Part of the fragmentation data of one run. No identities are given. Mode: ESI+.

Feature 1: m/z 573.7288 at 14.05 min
     Mass Rel. Int.
-------------------
 185.1010        16
 235.0974        30
 259.1858        25
 277.2064        16
 299.1736        16
 309.8343        16
 313.1283        16
 377.2603        22
 381.3542        17
 383.2782        21
 389.2814        17
 393.2646        22
 395.3076        18
 411.3645        67
 425.3575        24
 433.2332        48
 473.1781        15
 509.1621        14
 510.2359        16
 519.0238        15
 526.5505        25
 527.3218        46
 529.4155        30
 536.4420        46
 537.1696        15
 538.4547        39
 539.6426        15
 544.3377        21
 547.3970        19
 554.3024        17
 554.5837        29
 555.0084        29
 555.3180        34
 556.4596       100
 557.2247        32
 557.5133        34

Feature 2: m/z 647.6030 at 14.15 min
     Mass Rel. Int.
-------------------
 235.0381         8
 236.0230         4
 255.0740         2
 273.1123         2
 291.0424        16
 291.9988         2
 311.1497         3
 329.1248        18
 330.2408         2
 339.3094         2
 347.1476        16
 348.0869         2
 367.1978         3
 368.0490         2
 385.1785        30
 386.2719         7
 403.2292         2
 436.2953         2
 441.2714       100
 442.2581        25
 443.2409         3
 460.4211         2
 479.2619         2
 481.2269         2
 535.2960         8
 536.1849         3
 591.3063        44
 592.3920        13
 593.2778         4
 601.3488         3
 613.3764         4
 628.3578         3
 629.3553         3
 630.5626         2
 636.4282         2
 645.3895         9

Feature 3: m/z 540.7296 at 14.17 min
     Mass Rel. Int.
-------------------
 171.0513         4
 256.2370        89
 257.3140        14
 283.2183        21
 284.2883        32
 285.3480         9
 311.3055       100
 312.2840        28
 327.1534        17
 328.2971         3
 357.7097         3
 359.2027         3
 371.1449         5
 371.7238         3
 398.2697         4
 450.3274         3
 455.4290         4
 461.4909         4
 480.5477         3
 487.2626         5
 503.3354         7
 505.2401         5
 510.6152         4
 517.1470         3
 519.0008         4
 520.6976         3
 521.3661        18
 522.3606        25
 522.5948         3
 523.1680        10
 523.4468         8
 524.0568         6
 524.2703        10
 524.4608         4
 532.8329         8
 536.6865         4

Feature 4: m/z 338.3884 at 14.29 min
     Mass Rel. Int.
-------------------
 106.0309         4
 119.0841         4
 119.9707         6
 121.1034         5
 134.0998       100
 135.1427        12
 142.9859         6
 150.8977        13
 163.1774         5
 164.9289         5
 175.1156         4
 177.1053         5
 184.9395         5
 191.9176         7
 210.1771         8
 210.9594         5
 233.0183        12
 235.2742         4
 238.9808        13
 252.2693         5
 253.0413         9
 266.1381        28
 267.1151        45
 268.1427        19
 278.2159         9
 281.1526         8
 282.1490         6
 283.2204        16
 294.0563         4
 296.3355         7
 303.2973        19
 304.3031         4
 316.1156         8
 320.1646         7
 321.2531        10
 322.2720         6

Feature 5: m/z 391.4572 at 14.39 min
     Mass Rel. Int.
-------------------
 113.0751         7
 149.0019       100
 150.0444         6
 166.9468        24
 167.9838         3
 173.0553         1
 260.2593         6
 260.7145         8
 260.9081         1
 278.2108         4
 279.0321        29
 280.0324         3
 281.1924         1
 381.6900         3

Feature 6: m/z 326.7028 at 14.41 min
     Mass Rel. Int.
-------------------
 109.0725         1
 113.1157         1
 152.9607         1
 176.1739         1
 184.2114         5
 186.2117       100
 187.1669        10
 205.9628         1
 220.9277         1
 227.8658         1
 232.9594         1
 234.9539         1
 237.8655         1
 242.1465         1
 284.2718        13
 294.7759         1
 302.9935         2

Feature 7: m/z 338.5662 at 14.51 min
     Mass Rel. Int.
-------------------
 107.0123         7
 111.0943         6
 121.1463        11
 123.0817         5
 125.1019         5
 128.0002         2
 135.0906         4
 137.0659         3
 139.1510         8
 149.1154        10
 151.0977         3
 163.0701         7
 176.9472         2
 179.1538         3
 180.9980         3
 184.1024         3
 191.1424         9
 198.1542        10
 205.1112         3
 213.0843         3
 219.2086         8
 221.2218         5
 224.0535         3
 226.1354         5
 233.1920         4
 237.2291         6
 240.2122         9
 247.1962         5
 251.2006         6
 268.2641         9
 282.2272         4
 303.2789        92
 303.9988         3
 304.2457        22
 321.2807       100
 322.2762        32

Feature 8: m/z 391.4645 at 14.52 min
     Mass Rel. Int.
-------------------
 113.1009         7
 133.0216         2
 148.9864       100
 149.9634         8
 151.0767         3
 166.9676        25
 167.8919         2
 184.1949         2
 211.0422         2
 213.0237         2
 235.2407         2
 249.1253         3
 251.1942         2
 252.1647         3
 259.8794         2
 260.8536         6
 266.2405         2
 267.0787         4
 268.1400        22
 269.1280         6
 275.1089         3
 277.7848         2
 278.2065         3
 278.9463        28
 279.1390         3
 279.9966         5
 281.1036         2
 293.1138         2
 309.1318         2
 322.0706         2
 331.2410         2
 333.1618         6
 347.2809         3
 348.1171         2
 373.1685         5
 375.2245         4

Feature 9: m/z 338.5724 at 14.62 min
     Mass Rel. Int.
-------------------
 107.0841         3
 109.0960         6
 111.1045         6
 121.1181         7
 123.0387         2
 125.1608         4
 135.1107        12
 137.1213         5
 149.0937        11
 153.0417         3
 163.1314         4
 167.0873         4
 170.1550         3
 177.1357         7
 181.1315         2
 184.1205         3
 191.1420         7
 198.0696         4
 205.1366         8
 209.1659         3
 212.0933         3
 221.1597         3
 223.1080         3
 226.1862         5
 233.1627         4
 240.1840         6
 241.2386         3
 247.1836         7
 254.2071         7
 268.1943         7
 269.2753         3
 282.2390         5
 303.2697        90
 304.2667        27
 321.2922       100
 322.2575        24

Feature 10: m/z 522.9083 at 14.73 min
     Mass Rel. Int.
-------------------
 214.2111         3
 219.1634         2
 242.2717         2
 256.1781         3
 264.1780         2
 265.2123         3
 268.2604         3
 270.3199        75
 271.3080        17
 272.2834         4
 278.1165         2
 283.0373         2
 297.1415         3
 298.3570       100
 298.7313         2
 299.2860        26
 301.1156         3
 337.0046         2
 352.3344         3
 375.1155         2
 391.1469         2
 395.3967         2
 412.4592         2
 413.9905         2
 436.1770         2
 439.2718         2
 465.3258         4
 475.0845         2
 480.3466         2
 494.2719         2
 499.5834         2
 500.7718         4
 503.4338         2
 503.6874         2
 505.3992         4
 507.3613         2

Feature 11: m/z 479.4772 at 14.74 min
     Mass Rel. Int.
-------------------
 179.0770         8
 197.0508       100
 198.1109        14
 205.1574         7
 235.1182         9
 246.1781        12
 269.1721         7
 320.9567         8
 349.2132        14
 352.1780        10
 354.2727        10
 355.1581        10
 367.2256         8
 377.3714         7
 378.3524         8
 385.1779         9
 388.1786         9
 421.2353        14
 427.4892        36
 429.5050        19
 435.3746        17
 437.8999         9
 439.1786        10
 443.1074        11
 447.2195         8
 448.3537         9
 450.4374        10
 457.7408         9
 459.4074        23
 460.3801        28
 461.3560        10
 462.2883         9
 462.4968         7
 463.2259        12
 470.1585         9
 477.3925        18

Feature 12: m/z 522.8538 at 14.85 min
     Mass Rel. Int.
-------------------
 239.1089         5
 251.0946         6
 264.3019        16
 265.2430        23
 268.1989         8
 270.2917        90
 271.1619        13
 279.1790         5
 283.1555        13
 293.1896         5
 296.3089         8
 298.3369       100
 312.0894         7
 337.1775        17
 356.1461         5
 379.3343         5
 388.3673         5
 394.2195         6
 402.3248         5
 421.3676         7
 425.2033         5
 451.1935         5
 463.2613        13
 464.1922         6
 465.3759         5
 469.1384        14
 475.1288         6
 476.3819         8
 477.2156        12
 479.4224         6
 490.2575         5
 503.3896        24
 503.7427         5
 504.2844        16
 505.2858        20
 506.2433         5

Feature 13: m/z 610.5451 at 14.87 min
     Mass Rel. Int.
-------------------
 240.2878         2
 267.9466         1
 268.9205        14
 269.9084         3
 270.9039         2
 272.9179         1
 284.9572         5
 285.3230         1
 285.9235         3
 293.2098         1
 325.3636         2
 328.2416         1
 338.9661         2
 355.0207       100
 355.9932        29
 357.0098        15
 369.1425         1
 371.0068         2
 373.1324         1
 376.1599         1
 392.1368         1
 415.0550         2
 416.8954         1
 453.1467         1
 497.3146         2
 562.6359         1
 573.4540         1
 591.3629         1
 591.6053         1
 592.3044         1
 592.6083         1
 593.5085         2
 608.3621         2

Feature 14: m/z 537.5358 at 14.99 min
     Mass Rel. Int.
-------------------
 155.0531         2
 175.1947         1
 197.0493        16
 198.1427         1
 213.0582         5
 214.0797         2
 218.2719         2
 227.1637         2
 255.0907       100
 256.1186        15
 257.1967         1
 272.2109         1
 280.9666         2
 284.3489         3
 287.1770         1
 291.1954         2
 298.0305         2
 298.2792         2
 315.7092         2
 328.1156         1
 358.2094         2
 359.3400         2
 369.7094         1
 425.2188         4
 479.3572         2
 491.3441        20
 492.3584        12
 493.3387         3
 506.5566         2
 515.7678         2
 518.3300         2
 519.3401         4
 520.4709         3
 521.2479         2
 521.5425         1
 526.7725         1

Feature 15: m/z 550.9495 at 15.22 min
     Mass Rel. Int.
-------------------
 186.0843         3
 210.9281         3
 236.9616         3
 239.1199         3
 249.1161         3
 267.1472         3
 269.0205         3
 271.2020         6
 298.3065       100
 299.2892        15
 300.3552        11
 305.1780         3
 323.2101         3
 343.1951        13
 366.3971         4
 377.1154         3
 391.3038         3
 393.1644        22
 423.3124         5
 425.2866         5
 433.3161         4
 449.1155         3
 465.2014         5
 466.2695         4
 482.4041         3
 482.8511         4
 489.3724         4
 492.3033         3
 493.3332         7
 503.0454         3
 503.3467         5
 505.2449         3
 506.0671         4
 532.4694        12
 533.2365         5
 534.4133         7

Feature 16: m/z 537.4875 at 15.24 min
     Mass Rel. Int.
-------------------
 199.1084        11
 252.0045         8
 255.1048       100
 256.2049        12
 261.0483        28
 281.2715         8
 284.3287        12
 331.1636        25
 332.1765        12
 355.2459         9
 366.2206        14
 367.0531        11
 401.1664        10
 413.2874         8
 424.2555         8
 425.1495        14
 434.2498         9
 436.2234        10
 460.3283        15
 461.2866        10
 468.1279        13
 469.3153        11
 471.2149         9
 475.3164        11
 479.3029        11
 491.2856        34
 493.3471         8
 497.1398        15
 503.2725        11
 505.3165         8
 508.2675        13
 517.4677         9
 518.3564        23
 519.5453        26
 520.3956        32
 535.5305        16

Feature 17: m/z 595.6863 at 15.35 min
     Mass Rel. Int.
-------------------
 213.0630         3
 255.0913        30
 256.0657         4
 271.1085        16
 272.1913         2
 273.1404         2
 275.1210         2
 301.2719         1
 313.1424       100
 314.1696        21
 315.1709         2
 321.1467         2
 325.0227         2
 343.2101         2
 346.9282         1
 395.4594         1
 399.3345         1
 408.4639         1
 449.2736         1
 464.4297         1
 465.3656         1
 485.3973         2
 495.1529         2
 509.4263         2
 510.1157         1
 510.7721         1
 512.9285         1
 549.1157         1
 551.4188         1
 560.6502         2
 576.4756         2
 578.3275         4
 579.4706         1

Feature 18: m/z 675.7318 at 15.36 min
     Mass Rel. Int.
-------------------
 231.8352         6
 253.0846         4
 285.0790         5
 330.3539         7
 336.1181        15
 366.1329         4
 389.1340        83
 389.9987        10
 391.0988         4
 419.1707        37
 420.3202        18
 438.3046         5
 445.3031         4
 501.3441        21
 502.4927         4
 503.2877         8
 504.3052         9
 516.2150         4
 516.3724         4
 523.2189         5
 537.4282         4
 541.2423       100
 542.3353        19
 543.2873        10
 544.2719         4
 563.2878        15
 575.5219         4
 577.6782         4
 628.9594         5
 637.8361         7
 638.5706         7
 639.3653         9
 645.3837         5
 657.3127        27
 658.4038         9
 673.7747         4

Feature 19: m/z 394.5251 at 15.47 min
     Mass Rel. Int.
-------------------
 116.9846         1
 119.0943         1
 133.1297         2
 134.1038       100
 135.0888         9
 173.1260         1
 251.1493         2
 252.1591         4
 282.2044         9
 283.1502         1
 308.2362         2
 309.2299         1
 322.2191        28
 323.2269        37
 324.1827         5

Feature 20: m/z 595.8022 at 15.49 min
     Mass Rel. Int.
-------------------
 211.1105         2
 212.9765         2
 255.1164        32
 256.1285         4
 257.0731         3
 265.1654         2
 271.1400        23
 300.3031         3
 310.3361         1
 311.1818         2
 313.1673       100
 314.2072        15
 315.2019         3
 338.2977         2
 346.2150         1
 350.1469         2
 351.1468         2
 383.2925         2
 428.2893         1
 457.4286         1
 469.2491         2
 483.2512         1
 487.3702         2
 489.0163         1
 509.2147         6
 543.3656         1
 549.2495         1
 551.2170         2
 555.7437         1
 566.3593         3
 575.9344         1
 576.3542         2
 577.3273         2
 577.6860         1
 578.3354         6
 579.2850         3

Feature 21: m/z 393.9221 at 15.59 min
     Mass Rel. Int.
-------------------
 134.0884         8
 171.0720         3
 173.0286         2
 199.0550         6
 200.1388         2
 201.2004         2
 207.2047         2
 211.1636         4
 213.1147         2
 223.1090         3
 225.0195         2
 226.1284         2
 227.1057         3
 235.0836         2
 239.0706         2
 241.1768         2
 249.1636         2
 251.0900         5
 253.1521         2
 265.2242         3
 266.1248         2
 267.1357        20
 268.1379       100
 269.1438        37
 270.1516         8
 283.1980         4
 291.1141         2
 295.1682         2
 297.1129         2
 309.2059         6
 322.2044         3
 323.2032         6
 335.2239        13
 336.2295         5
 337.1483         2
 375.2379         6

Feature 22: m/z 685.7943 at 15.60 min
     Mass Rel. Int.
-------------------
 272.2717        79
 429.0452        62
 429.9905        44
 430.3152        11
 447.2362         7
 515.3505       100
 529.6453        13
 615.5216        11
 653.1160        77
 654.1492        39
 656.3663        39
 663.3032        38
 665.4593        55
 669.5530        74

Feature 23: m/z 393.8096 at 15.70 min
     Mass Rel. Int.
-------------------
 134.1090        38
 135.0713         5
 155.1125         2
 157.0382         3
 165.0677         2
 171.0507         3
 173.0659         2
 195.1242         2
 199.0951         7
 211.0643         5
 213.1145         6
 224.1981         2
 227.1159         4
 241.1084         3
 249.1476         2
 251.2070         8
 253.0923         3
 265.1611         3
 267.1535        18
 268.1293       100
 269.1356        50
 270.1415         7
 282.2056         5
 283.1871         6
 291.1092         4
 305.1245         5
 308.2028         2
 309.1731         6
 322.2234        11
 323.1822        13
 324.2562         2
 335.1911        17
 336.2499        12
 337.2973         2
 375.2408         6
 376.2556         4

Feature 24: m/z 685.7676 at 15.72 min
     Mass Rel. Int.
-------------------
 265.1140         9
 271.1162        15
 281.2076         9
 311.9593        18
 324.8369        21
 352.2102        51
 399.1472        32
 413.2710         8
 423.1766        11
 428.9485        39
 430.9374        28
 433.2736        29
 497.3181        16
 515.3255        55
 523.3971        15
 559.3656        20
 573.2397         8
 574.3969        13
 592.3657        25
 599.5215        18
 607.4901         9
 615.4278         4
 616.5845         4
 640.2698        23
 641.4229         4
 651.2085         6
 672.7095        57
 674.3683        17
 675.3655        63
 680.4973       100
 680.9770        98
 681.2117        51
 681.6157        64
 683.5219        15

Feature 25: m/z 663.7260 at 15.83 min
     Mass Rel. Int.
-------------------
 336.1422         2
 489.3665         2
 495.2633        26
 496.2749        16
 497.2815         3
 549.2766         3
 551.3093        81
 551.7656         3
 552.2782        34
 552.6928         1
 553.2845         3
 607.3394       100
 608.2716        29
 609.3943         2

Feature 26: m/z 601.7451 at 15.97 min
     Mass Rel. Int.
-------------------
 248.8841         2
 293.2097         1
 319.2068         1
 349.1489       100
 350.1220        14
 351.2744         2
 377.2222         3
 379.3067         1
 383.0992         2
 393.1276         1
 415.2293         2
 425.1779         1
 429.2405         2
 439.2113         3
 459.3112        11
 460.2191         4
 460.4268         2
 461.3655         4
 468.3348         1
 471.3264         1
 487.3358         4
 505.4593         1
 515.3342         1
 517.3324         3
 527.2206         2
 529.2633         2
 544.4473         2
 545.4233         9
 546.3395         3
 554.3342         1
 557.3029         2
 574.6158         1
 581.4600         2
 583.4297         3
 584.3656         2
 599.4183         5

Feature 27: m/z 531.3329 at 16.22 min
     Mass Rel. Int.
-------------------
 159.0692        15
 162.9090        21
 168.0381        16
 194.9903        16
 206.9676        18
 229.1239        22
 239.0843        13
 247.3053        12
 277.2521        16
 284.3511        14
 309.2091        27
 321.1631        14
 341.2552        14
 349.1901        29
 387.0869        15
 390.2878        17
 398.2878        19
 435.3811        38
 436.2885        16
 447.1776        20
 472.3656        24
 481.4764        24
 483.3455        15
 484.5187        23
 485.1797        33
 485.4593        13
 487.3390        13
 493.3374       100
 494.3360        54
 511.3687        29
 512.8833        15
 513.4319        37
 515.3833        57
 516.3369        13
 529.2988        35
 529.4927        31

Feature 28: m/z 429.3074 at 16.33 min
     Mass Rel. Int.
-------------------
 149.0681         8
 160.1154         4
 161.1334         4
 163.1125        25
 165.0580       100
 166.0372         5
 175.0684        13
 175.9154         4
 177.0840        10
 179.0618         6
 187.0935         4
 189.0586         6
 191.0718        10
 201.0143        16
 205.0697        23
 219.1174         4
 233.0351         4
 235.1155         3
 241.1780         3
 271.0332         4
 285.0593         4
 289.1534         3
 299.2051         3
 301.1369         5
 331.2298         3
 345.2382         8
 367.2371         5
 371.2220         3
 383.2176         6
 401.3004        23
 402.2566        12
 409.2972        10
 410.0079         3
 410.3320         5
 411.3103        18
 412.4399         7

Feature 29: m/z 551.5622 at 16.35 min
     Mass Rel. Int.
-------------------
 156.0847        16
 197.9282        17
 200.0636        27
 241.2338        24
 254.1727        52
 271.1609        30
 287.1316        22
 299.2977        37
 324.2230        19
 338.2108        17
 343.1613        26
 351.0843        16
 379.0987        23
 385.2685        38
 391.2626        19
 394.0703        19
 424.2718        16
 425.1685        49
 426.2094        16
 463.3315        30
 465.1613        74
 483.0809        28
 492.2094        18
 495.2720        22
 500.3389        16
 506.2723        39
 509.3939       100
 511.2408        20
 518.5401        21
 520.4878        18
 532.2842        29
 533.4243        32
 534.2032        33
 534.4202        41
 534.5991        23
 546.3658        18

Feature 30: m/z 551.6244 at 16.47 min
     Mass Rel. Int.
-------------------
 188.1187        22
 237.1041        25
 263.2016        47
 271.1130        29
 283.2215        25
 287.0574        45
 295.1504        41
 298.2870       100
 331.0575        23
 343.1613        48
 383.3261        24
 394.2423        48
 395.1154        28
 413.2436        23
 425.1505        64
 428.2718        30
 452.1924        26
 463.2444        38
 465.2924       100
 468.4231        45
 474.7406        26
 490.1392        34
 493.2654        36
 494.2841        30
 496.3627        24
 505.4962        25
 509.3715        37
 510.3969        25
 518.1985        23
 530.1550        26
 531.8030        28
 532.3801        76
 533.2462        37
 534.2512        66
 534.5806        70
 535.4731        46

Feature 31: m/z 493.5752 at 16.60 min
     Mass Rel. Int.
-------------------
 146.9460         3
 162.9743         1
 243.0495         2
 261.2793         4
 262.2095         2
 269.0524        13
 279.2373         2
 285.2098         1
 381.2307       100
 382.2306        22
 442.3158         1
 449.0548         1
 474.2311         1
 475.3906         4
 476.3229         3
 477.2720         1
 477.4908         2

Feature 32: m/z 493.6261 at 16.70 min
     Mass Rel. Int.
-------------------
 161.1614         3
 194.2406         2
 199.1283         4
 215.0253         3
 240.1454         2
 243.1146         8
 261.1998         5
 262.2322         8
 265.0314         3
 269.0901        16
 270.0914         3
 279.1404         4
 289.2896         3
 317.2605         4
 329.3506         3
 337.1156         3
 343.2646         3
 357.2250         3
 363.1587         5
 381.2240       100
 382.2347        21
 383.1765         3
 405.1916         5
 422.2423         4
 431.1072         5
 438.3388         4
 441.5378         4
 443.3792         8
 447.2837         6
 448.2071         3
 449.2873         5
 474.4688         4
 475.3330         8
 475.4995         3
 476.4214        10
 477.3535         6

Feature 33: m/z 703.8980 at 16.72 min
     Mass Rel. Int.
-------------------
 243.1468        12
 244.0843         6
 263.1039        11
 263.9280         4
 285.0502        10
 341.3030         5
 375.0532         8
 376.2095         7
 419.1747        51
 420.1627        13
 429.1471         7
 435.2406        11
 447.1764        14
 452.3033         5
 477.2402         4
 495.3029         7
 502.1791        12
 524.4912         8
 529.5220         7
 532.3656         9
 559.2719        11
 569.3623       100
 570.2948        23
 571.3656         4
 577.3344         6
 595.1481         5
 596.2726        12
 627.3030        15
 672.5228         8
 672.9026         5
 675.3913        11
 686.5842        11
 687.5220        11
 691.3348         8
 693.8344         4
 702.2647         9

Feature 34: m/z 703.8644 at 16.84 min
     Mass Rel. Int.
-------------------
 243.9280        13
 266.8350        18
 320.1471        14
 350.0842        13
 395.0818        21
 419.0987        98
 419.2529        17
 420.1445        12
 428.8791        23
 447.2682        20
 451.3031        13
 453.1782        13
 458.2419        22
 477.2093        13
 501.4596        20
 503.2542        12
 507.8034        15
 516.2092        13
 521.9023        13
 545.7720        16
 551.1465        13
 566.4291        14
 569.3076       100
 570.3297        14
 575.5469        16
 577.2130        19
 587.3345        16
 644.4910        13
 659.4993        12
 668.4908        34
 683.8344        25
 685.9286        17
 692.8664        14
 693.4283        18
 693.8972        28
 694.8762        14

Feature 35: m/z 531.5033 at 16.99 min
     Mass Rel. Int.
-------------------
 191.0988        17
 195.1256        22
 242.2720        15
 245.0667        20
 263.1174        22
 264.2406        13
 279.1552        32
 287.0530        18
 295.0218        12
 301.2609        12
 308.1794        20
 326.1711        21
 331.1820        16
 349.1100       100
 351.1783        21
 359.0869        18
 380.7414        13
 381.2411        16
 400.3476        22
 416.3372        12
 419.2506        18
 421.8343        14
 435.2093        12
 441.4229        13
 447.0852        18
 453.3031        14
 476.2406        15
 481.2803        18
 484.3587        28
 487.2112        20
 488.2947        17
 512.4517        32
 513.4526        25
 514.2472        26
 515.4985        90
 516.1862        25

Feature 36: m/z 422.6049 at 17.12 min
     Mass Rel. Int.
-------------------
 120.0693         2
 134.1069         2
 148.0367         9
 177.1783         2
 184.2056         2
 195.0909        23
 196.1296         3
 210.9708         1
 224.2081         2
 225.0547         2
 239.0795         5
 279.0534         2
 294.9608         2
 296.1351         3
 299.1187         2
 321.0688         2
 322.2391         9
 323.2700         4
 327.1469         1
 330.2407         1
 336.2608       100
 337.2584        22
 338.2486         8
 350.2226        13
 351.2355         5
 364.2582         2
 369.9951         2
 376.2160         2
 376.8419         1
 377.2758        13
 378.2322         3
 379.2312         2
 386.2406         2
 393.0407         2
 403.3257         1
 405.4044         1

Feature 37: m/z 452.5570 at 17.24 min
     Mass Rel. Int.
-------------------
 132.9820        10
 134.1509        12
 135.0934        14
 148.1059         9
 149.1259        14
 161.1330        22
 177.0996        12
 178.1698        36
 179.1230        11
 187.1713        10
 189.0967        10
 190.1907        14
 229.2061        12
 230.2132         9
 234.1443        12
 239.1153        45
 240.1335        10
 244.1508        10
 248.1750        17
 256.2059        12
 277.2245        12
 302.2726        14
 311.1909        17
 312.3551       100
 314.2662        11
 316.2442        31
 321.0301        21
 322.1764        26
 323.2809        11
 393.2040        12
 407.2677        25
 410.3538        10
 432.9461        11
 434.9113        15
 435.3475        53
 450.2794        16

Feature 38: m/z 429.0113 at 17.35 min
     Mass Rel. Int.
-------------------
 137.1033         5
 141.0807         4
 149.1398        10
 163.0915         7
 165.0738       100
 166.0727         9
 175.0858        13
 176.9964         8
 187.0228         4
 189.0583         5
 191.0678         8
 199.2014         5
 201.0238         7
 205.0963        21
 219.2122        11
 261.0825        15
 267.0845         7
 287.1782         5
 301.1463        13
 315.1545        12
 327.1647         4
 345.0753         4
 345.2895         4
 359.2059         5
 362.0295         5
 373.3253         6
 374.3315         4
 383.4481         8
 384.1564         4
 401.3211        21
 402.3250         9
 409.2086        10
 410.2177        12
 410.4624         9
 411.2741        17
 412.2646        12

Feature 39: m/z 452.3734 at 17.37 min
     Mass Rel. Int.
-------------------
 134.1120        22
 172.2141        12
 177.0461        11
 178.1667         7
 184.1529         6
 190.1355        18
 191.0801        10
 194.1055         7
 212.2524        13
 228.9975         8
 239.1211        44
 240.1129         6
 277.1242         8
 283.1696         9
 293.0532         7
 306.2720        22
 307.1946         7
 310.2704         7
 312.3452       100
 313.3068        28
 316.1549         6
 321.0527        20
 322.1692        58
 323.2471        17
 325.2021         9
 326.3214         7
 350.3384         8
 379.2842        11
 380.3386         8
 407.0919         8
 408.1859         6
 432.4737         8
 434.5025        14
 435.3062        29
 436.2912        12
 450.4091        44

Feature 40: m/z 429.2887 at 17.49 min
     Mass Rel. Int.
-------------------
 135.1779        43
 148.9564        23
 164.9528        60
 187.1138        32
 191.0587        30
 193.1381        70
 204.1780        26
 244.9972        23
 245.2160        50
 260.9666        83
 261.2262        32
 273.1416        31
 301.0620        57
 302.0389        24
 315.2347        52
 321.1936        25
 329.2203        30
 330.0219        31
 333.7095        41
 338.1414        32
 339.1033        23
 353.2507        24
 364.3343        24
 371.2224        33
 372.0588        26
 374.7038        28
 382.1368        24
 383.1735        49
 384.9953        32
 387.0646        29
 394.2097        25
 409.3536        48
 410.3522        51
 411.1979       100
 412.3566        33
 415.0219        26

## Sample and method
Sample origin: Fungi
Acquired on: amaZon X
Preparation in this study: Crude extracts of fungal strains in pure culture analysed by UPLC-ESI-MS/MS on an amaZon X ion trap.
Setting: root endosphere isolate
Method: UPLC-ESI-MS/MS, amaZon X
Material: crude extract of pure fungal culture
Title: Metabolomics-based chemotaxonomy of root endophytic fungi - UPLC-ESI-MS/MS dataset
MassIVE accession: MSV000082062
